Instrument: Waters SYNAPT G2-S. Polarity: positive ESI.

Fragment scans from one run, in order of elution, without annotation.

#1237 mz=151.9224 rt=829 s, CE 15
111.968(33%),113.963(75%)
113.966(100%),135.033(33%)

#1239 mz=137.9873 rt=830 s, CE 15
108.919(54%),122.040(100%)
123.102(46%),136.073(53%)

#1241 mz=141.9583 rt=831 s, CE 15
102.011(100%),110.915(81%)
113.021(92%),115.005(88%)

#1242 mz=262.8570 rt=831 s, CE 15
130.907(10%),132.904(45%)
133.911(80%),134.911(8%)
150.912(12%),150.918(11%)
151.922(59%),152.920(17%)
178.905(14%),181.054(9%)
192.067(100%),192.950(16%)
215.786(8%),258.953(13%)

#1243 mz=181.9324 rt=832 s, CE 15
100.931(100%),113.963(71%)
116.996(79%),155.114(50%)
156.032(60%)

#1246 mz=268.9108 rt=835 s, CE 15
132.906(100%),133.903(34%)
139.863(40%),140.144(28%)
148.924(57%),166.932(84%)
171.874(33%),180.877(33%)
192.914(54%),198.931(31%)
210.881(88%),211.973(39%)
255.175(85%),259.896(46%)

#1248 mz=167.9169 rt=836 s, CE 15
109.075(34%),112.956(100%)
115.056(41%),124.047(25%)
129.966(66%),130.966(28%)
135.012(25%),153.067(22%)

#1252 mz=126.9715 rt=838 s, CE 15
103.161(89%),108.045(100%)

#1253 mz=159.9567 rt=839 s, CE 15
117.052(79%),158.159(100%)

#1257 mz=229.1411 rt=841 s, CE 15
110.985(45%),113.964(49%)
115.966(72%),129.050(64%)
132.903(36%),132.910(49%)
150.912(85%),150.949(51%)
151.035(42%),168.923(58%)
174.931(85%),188.856(47%)
191.941(68%),204.232(100%)

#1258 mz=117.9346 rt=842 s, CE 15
105.710(100%)

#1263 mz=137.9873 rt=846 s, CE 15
103.602(45%),104.354(57%)
105.523(55%),108.381(68%)
108.762(93%),119.238(40%)
121.230(70%),125.618(68%)
126.391(38%),128.362(100%)
133.280(63%),133.978(38%)
136.319(50%)

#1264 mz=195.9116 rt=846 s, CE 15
102.952(57%),108.960(45%)
114.969(40%),118.921(56%)
120.952(100%),138.953(77%)
138.963(54%),139.873(74%)
154.087(69%),181.089(91%)

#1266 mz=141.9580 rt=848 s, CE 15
123.373(73%),130.065(100%)
131.501(65%)

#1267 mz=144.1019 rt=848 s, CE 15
144.103(100%)

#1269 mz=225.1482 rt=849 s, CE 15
109.874(23%),124.104(20%)
132.904(67%),133.955(26%)
149.059(30%),149.909(47%)
152.074(23%),156.889(26%)
168.011(21%),182.816(51%)
186.925(31%),199.034(28%)
210.121(38%),225.145(100%)

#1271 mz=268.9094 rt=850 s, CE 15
112.924(31%),127.972(34%)
132.904(100%),133.912(46%)
140.872(31%),144.981(32%)
158.906(44%),184.944(27%)
185.882(39%),198.854(31%)
199.079(34%),209.115(33%)
212.865(31%),224.836(39%)

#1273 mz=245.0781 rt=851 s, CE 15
108.071(100%),130.911(66%)
134.071(93%),140.935(52%)
147.910(52%),156.944(86%)
161.870(52%),165.112(66%)
192.867(55%),201.888(76%)
209.090(52%)

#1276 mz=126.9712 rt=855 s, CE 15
109.074(100%)

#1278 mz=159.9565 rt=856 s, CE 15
110.595(60%),118.062(100%)
132.087(48%),135.090(82%)

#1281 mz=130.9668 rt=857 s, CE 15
100.032(54%),102.595(70%)
106.064(86%),121.666(100%)
127.227(82%),127.508(57%)

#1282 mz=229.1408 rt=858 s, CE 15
132.906(100%),134.909(20%)
140.024(13%),150.910(20%)
151.038(14%),158.923(11%)
168.924(18%),177.897(15%)
182.914(11%),198.091(28%)
201.895(14%),210.975(21%)
211.833(13%),229.140(46%)

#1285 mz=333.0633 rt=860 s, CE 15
133.879(46%),159.907(60%)
186.924(49%),202.895(71%)
213.874(51%),216.842(100%)
218.824(74%),230.893(89%)
232.833(66%),233.875(54%)
245.910(74%),259.759(66%)
262.077(63%),270.839(83%)

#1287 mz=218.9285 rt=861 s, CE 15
100.934(58%),103.052(65%)
119.968(44%),121.055(91%)
132.907(51%),136.929(64%)
175.842(62%),179.162(44%)
188.213(64%),192.075(42%)
193.059(76%),195.042(45%)
198.801(92%),212.048(100%)

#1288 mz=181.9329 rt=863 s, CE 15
113.962(59%),139.965(60%)
141.958(100%),151.962(97%)
154.926(47%),155.862(50%)

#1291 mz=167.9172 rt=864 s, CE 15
112.956(46%),113.097(100%)
115.052(56%),126.968(45%)
155.083(58%)

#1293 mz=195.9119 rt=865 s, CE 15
117.005(51%),118.916(56%)
123.076(41%),124.110(44%)
129.849(49%),133.073(77%)
133.154(51%),138.965(79%)
160.128(100%),167.159(41%)
170.003(74%),176.179(38%)
184.985(85%),185.864(44%)

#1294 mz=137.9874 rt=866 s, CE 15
106.050(40%),126.939(100%)

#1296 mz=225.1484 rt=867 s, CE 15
148.888(24%),149.906(100%)
150.910(26%),163.931(41%)
166.132(19%),167.061(20%)
168.919(19%),171.189(46%)
177.089(54%),195.100(40%)
195.105(28%),210.129(20%)
211.055(21%),225.149(57%)

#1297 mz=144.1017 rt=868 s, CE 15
144.101(100%)

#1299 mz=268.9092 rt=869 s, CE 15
119.050(29%),132.902(100%)
132.907(44%),144.001(41%)
149.904(66%),150.032(36%)
150.914(84%),161.899(38%)
166.937(90%),175.924(36%)
198.777(58%),224.008(32%)
246.776(36%),262.072(55%)

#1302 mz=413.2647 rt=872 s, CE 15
186.931(53%),188.828(87%)
203.857(51%),212.882(56%)
239.017(76%),257.827(98%)
267.870(53%),275.836(100%)
285.818(84%),304.722(60%)
311.838(78%),329.846(56%)
339.832(51%),353.772(58%)

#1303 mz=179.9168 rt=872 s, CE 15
124.055(100%),139.986(75%)

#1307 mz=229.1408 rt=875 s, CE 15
125.030(31%),130.067(14%)
132.904(100%),132.939(35%)
133.114(16%),145.952(15%)
150.907(16%),151.038(29%)
152.903(18%),168.928(22%)
169.912(16%),181.917(22%)
200.104(20%),229.141(41%)

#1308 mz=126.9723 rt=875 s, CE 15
125.416(100%)

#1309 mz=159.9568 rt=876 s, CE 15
103.007(44%),127.923(42%)
132.060(100%)

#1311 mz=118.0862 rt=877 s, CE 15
103.603(35%),110.689(42%)
110.906(100%),111.288(41%)
111.840(33%),118.087(54%)

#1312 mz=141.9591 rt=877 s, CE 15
102.056(100%),106.741(85%)
109.847(67%)

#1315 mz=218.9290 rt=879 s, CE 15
109.064(42%),128.166(40%)
133.907(26%),133.942(26%)
136.931(100%),139.974(18%)
143.968(34%),149.906(26%)
171.096(22%),173.982(22%)
174.947(19%),196.813(31%)
201.052(38%)

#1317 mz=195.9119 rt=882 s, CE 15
114.021(30%),115.149(44%)
117.931(34%),138.077(30%)
138.964(56%),139.838(28%)
141.080(27%),149.001(30%)
156.108(25%),157.958(25%)
164.831(31%),183.028(30%)
191.148(100%)

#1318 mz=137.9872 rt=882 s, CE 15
108.871(62%),111.207(100%)
135.363(100%)

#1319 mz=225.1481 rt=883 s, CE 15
121.064(10%),139.114(11%)
147.900(24%),148.953(12%)
149.094(16%),149.907(25%)
150.913(21%),152.908(11%)
153.916(9%),194.027(9%)
195.100(11%),208.866(10%)
211.132(9%),225.149(100%)

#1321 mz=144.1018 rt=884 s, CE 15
102.058(100%),144.104(95%)

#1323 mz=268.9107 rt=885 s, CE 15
127.038(60%),131.955(92%)
132.928(50%),133.993(64%)
149.029(100%),157.896(54%)
182.096(56%),197.824(73%)
200.976(67%),202.866(62%)
207.073(60%),213.038(85%)
216.065(69%),243.891(50%)

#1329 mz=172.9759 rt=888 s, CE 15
116.049(41%),117.939(68%)
122.079(64%),131.062(78%)
131.166(70%),143.075(100%)
143.885(57%),170.991(54%)

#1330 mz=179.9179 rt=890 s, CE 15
106.650(100%),124.048(43%)
177.021(52%)

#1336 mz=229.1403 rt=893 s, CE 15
101.967(48%),116.098(51%)
124.991(50%),128.872(46%)
132.904(100%),148.918(46%)
151.038(64%),152.913(67%)
166.930(49%),168.926(41%)
175.171(67%),176.922(59%)
191.937(87%)

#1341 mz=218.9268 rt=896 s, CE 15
102.914(42%),106.904(36%)
117.894(59%),118.919(41%)
120.949(37%),134.892(73%)
135.971(69%),136.923(39%)
148.008(66%),166.959(100%)
179.170(66%),179.207(47%)
206.856(37%),216.033(42%)

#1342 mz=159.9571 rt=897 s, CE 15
133.066(100%),153.839(93%)

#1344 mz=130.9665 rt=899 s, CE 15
130.123(100%)

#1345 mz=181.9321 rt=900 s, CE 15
110.010(89%),113.074(93%)
126.093(100%),153.071(75%)
